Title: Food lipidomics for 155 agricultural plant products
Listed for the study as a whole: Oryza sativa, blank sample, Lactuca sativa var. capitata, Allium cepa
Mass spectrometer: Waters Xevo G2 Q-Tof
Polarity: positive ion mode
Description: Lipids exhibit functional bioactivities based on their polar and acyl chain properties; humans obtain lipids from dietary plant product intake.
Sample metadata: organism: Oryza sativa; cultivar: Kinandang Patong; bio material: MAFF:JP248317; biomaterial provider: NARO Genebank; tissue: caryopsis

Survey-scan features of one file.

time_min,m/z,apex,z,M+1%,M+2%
0.06,269.138,1.2e3,-,-,-
0.07,215.127,8.9e2,-,-,-
0.07,251.188,7.9e2,-,-,-
0.08,147.928,1.2e3,-,-,-
0.08,187.098,7.9e2,-,-,-
0.08,181.124,6.1e2,-,-,-
0.08,391.293,9.3e2,-,-,-
0.08,213.152,7.4e2,-,-,-
0.08,185.081,7.4e2,-,-,-
0.09,201.113,1.0e3,-,-,-
0.09,269.246,6.8e2,-,-,-
0.09,274.169,1.1e3,-,-,-
0.10,288.181,9.6e2,-,-,-
0.10,185.119,9.7e2,-,-,-
0.10,255.161,9.5e2,-,-,-
0.10,241.143,8.7e2,-,-,-
0.10,187.134,5.9e2,-,-,-
0.11,391.285,1.5e3,-,-,-
0.11,199.095,6.7e2,-,-,-
0.11,271.190,6.9e2,-,-,-
0.12,163.137,6.9e2,-,-,-
0.12,227.203,8.2e2,-,-,-
0.12,195.123,8.1e2,-,-,-
0.12,251.189,7.5e2,-,-,-
0.12,304.174,6.0e2,-,-,-
0.13,267.155,9.9e2,-,-,-
0.13,272.187,6.1e2,-,-,-
0.13,190.960,1.2e3,-,-,-
0.13,139.048,8.4e2,-,-,-
0.13,113.062,7.1e2,-,-,-
0.13,187.100,6.4e2,-,-,-
0.13,130.158,6.4e2,-,-,-
0.14,182.190,5.9e2,-,-,-
0.14,201.117,1.1e3,-,-,-
0.14,332.202,6.1e2,-,-,-
0.14,185.119,9.0e2,-,-,-
0.14,227.168,8.6e2,-,-,-
0.14,139.074,8.2e2,-,-,-
0.14,123.115,7.0e2,-,-,-
0.15,255.162,1.4e3,-,-,-
0.15,197.116,9.4e2,-,-,-
0.15,225.108,7.9e2,-,-,-
0.15,302.155,7.9e2,-,-,-
0.15,246.172,1.0e3,-,-,-
0.15,276.144,7.0e2,-,-,-
0.16,190.957,1.2e3,-,-,-
0.16,243.119,1.1e3,-,-,-
0.16,187.091,1.0e3,-,-,-
0.16,211.100,8.3e2,-,-,-
0.16,225.149,6.8e2,-,-,-
0.16,239.167,1.2e3,-,-,-
0.16,269.250,1.0e3,-,-,-
0.16,318.189,8.2e2,1,18,-
0.17,213.150,1.0e3,-,-,-
0.17,288.177,1.7e3,-,-,-
0.17,149.932,1.7e3,-,-,-
0.17,151.111,9.0e2,-,-,-
0.17,293.162,8.0e2,-,-,-
0.17,237.149,7.6e2,-,-,-
0.17,129.103,7.0e2,-,-,-
0.17,181.083,8.4e2,-,-,-
0.17,213.145,6.5e2,-,-,-
0.18,271.196,6.1e2,-,-,-
0.18,211.136,1.5e3,-,-,-
0.19,188.959,1.5e3,-,-,-
0.19,257.142,7.9e2,-,-,-
0.19,267.161,9.4e2,-,-,-
0.19,181.088,7.0e2,-,-,-
0.19,253.183,6.5e2,-,-,-
0.19,199.097,6.3e2,-,-,-
0.19,269.141,6.2e2,-,-,-
0.19,325.205,5.9e2,-,-,-
0.20,211.096,9.0e2,-,-,-
0.20,311.187,6.0e2,-,-,-
0.21,274.161,9.7e2,-,-,-
0.21,245.138,7.4e2,-,-,-
0.21,246.177,6.2e2,-,-,-
0.21,171.148,1.4e3,-,-,-
0.21,205.088,1.1e3,-,-,-
0.21,139.051,1.0e3,-,-,-
0.21,127.075,6.5e2,-,-,-
0.21,228.193,9.3e2,-,-,-
0.21,255.124,7.3e2,-,-,-
0.21,187.101,6.8e2,-,-,-
0.21,283.123,6.4e2,-,-,-
0.22,285.172,7.1e2,-,-,-
0.22,271.156,8.0e2,-,-,-
0.23,290.199,7.7e2,-,-,-
0.23,311.144,6.8e2,-,-,-
0.24,203.054,1.8e3,-,-,-
0.24,251.126,1.5e3,-,-,-
0.24,274.167,1.1e3,-,-,-
0.24,229.107,1.1e3,-,-,-
0.24,283.170,7.7e2,-,-,-
0.24,257.141,7.0e2,-,-,-
0.25,267.122,2.1e3,-,-,-
0.25,253.144,1.8e3,-,-,-
0.25,244.154,1.6e3,-,-,-
0.25,239.128,1.2e3,-,-,-
0.25,249.107,1.0e3,-,-,-
0.25,285.130,9.9e2,-,-,-
0.25,163.126,9.1e2,-,-,-
0.25,302.199,8.5e2,-,-,-
0.26,130.160,2.0e3,-,-,-
0.26,227.204,1.7e3,-,-,-
0.26,265.148,1.5e3,-,-,-
0.26,323.151,1.3e3,-,-,-
0.26,283.149,1.1e3,-,-,-
0.26,253.104,9.3e2,-,-,-
0.26,273.171,9.2e2,-,-,-
0.26,249.148,9.1e2,-,-,-
0.26,307.150,8.7e2,-,-,-
0.26,293.175,7.9e2,-,-,-
0.26,223.099,7.7e2,-,-,-
0.26,243.120,7.5e2,-,-,-
0.26,250.182,6.8e2,-,-,-
0.26,104.107,6.7e2,-,-,-
0.26,181.126,6.4e2,-,-,-
0.26,237.114,6.2e2,-,-,-
0.26,137.064,6.1e2,-,-,-
0.27,138.057,1.7e3,-,-,-
0.27,134.119,1.5e3,-,-,-
0.27,107.071,1.5e3,-,-,-
0.27,194.118,1.2e3,-,-,-
0.27,251.163,9.8e2,-,-,-
0.27,158.084,9.2e2,-,-,-
0.27,255.197,8.8e2,-,-,-
0.27,281.138,8.7e2,-,-,-
0.27,223.095,8.3e2,-,-,-
0.27,163.116,7.0e2,-,-,-
0.27,169.122,6.9e2,-,-,-
0.28,205.087,1.8e3,-,-,-
0.28,170.081,1.6e3,-,-,-
0.28,135.102,1.5e3,-,-,-
0.28,185.117,1.4e3,-,-,-
0.28,119.089,1.2e3,-,-,-
0.28,228.190,1.1e3,-,-,-
0.28,253.177,1.0e3,-,-,-
0.28,296.155,9.4e2,-,-,-
0.28,209.083,9.2e2,-,-,-
0.28,360.151,7.8e2,-,-,-
0.28,228.205,6.3e2,-,-,-
0.28,177.105,6.1e2,-,-,-
0.29,389.196,1.9e3,-,-,-
0.29,193.141,1.9e3,-,-,-
0.29,215.128,1.6e3,-,-,-
0.29,265.142,9.1e2,-,-,-
0.29,223.134,8.1e2,-,-,-
0.29,239.088,6.0e2,-,-,-
0.30,275.128,1.6e3,-,-,-
0.30,117.092,1.4e3,-,-,-
0.30,171.103,1.3e3,-,-,-
0.30,310.167,1.2e3,-,-,-
0.30,315.122,1.1e3,-,-,-
0.30,141.096,8.6e2,-,-,-
0.30,199.096,7.7e2,-,-,-
0.30,239.095,7.4e2,-,-,-
0.31,193.145,1.8e3,-,-,-
0.31,293.137,1.5e3,-,-,-
0.31,207.143,1.0e3,-,-,-
0.31,181.085,9.6e2,-,-,-
0.31,129.099,8.0e2,-,-,-
0.31,241.108,7.6e2,-,-,-
0.31,276.179,7.6e2,-,-,-
0.31,127.076,7.0e2,-,-,-
0.31,363.176,6.2e2,-,-,-
0.31,272.148,6.2e2,-,-,-
0.31,265.114,1.4e3,-,-,-
0.31,187.099,1.2e3,-,-,-
0.31,195.102,1.1e3,-,-,-
0.31,308.151,9.4e2,-,-,-
0.31,253.182,8.8e2,-,-,-
0.31,318.147,7.9e2,-,-,-
0.32,221.154,2.0e3,1,17,-
0.32,213.113,1.9e3,-,-,-
0.32,366.223,1.7e3,-,-,-
0.32,141.091,1.6e3,-,-,-
0.32,211.095,1.4e3,-,-,-
0.32,241.139,9.3e2,-,-,-
0.32,269.176,9.3e2,-,-,-
0.32,114.092,8.1e2,-,-,-
0.32,229.109,7.6e2,-,-,-
0.32,282.174,7.5e2,-,-,-
0.32,139.116,7.3e2,-,-,-
0.32,278.159,6.8e2,-,-,-
0.32,199.132,6.7e2,-,-,-
0.32,215.168,6.3e2,-,-,-
0.32,333.207,1.9e3,-,-,-
0.32,157.089,1.3e3,-,-,-
0.32,200.166,1.3e3,-,-,-
0.32,366.229,1.2e3,-,-,-
0.32,225.148,9.3e2,-,-,-
0.32,165.094,8.5e2,-,-,-
0.32,173.117,7.8e2,-,-,-
0.32,327.201,6.9e2,-,-,-
0.32,241.151,6.1e2,-,-,-
0.33,185.120,1.2e3,-,-,-
0.33,255.126,9.6e2,-,-,-
0.33,243.161,9.1e2,-,-,-
0.33,352.227,7.3e2,-,-,-
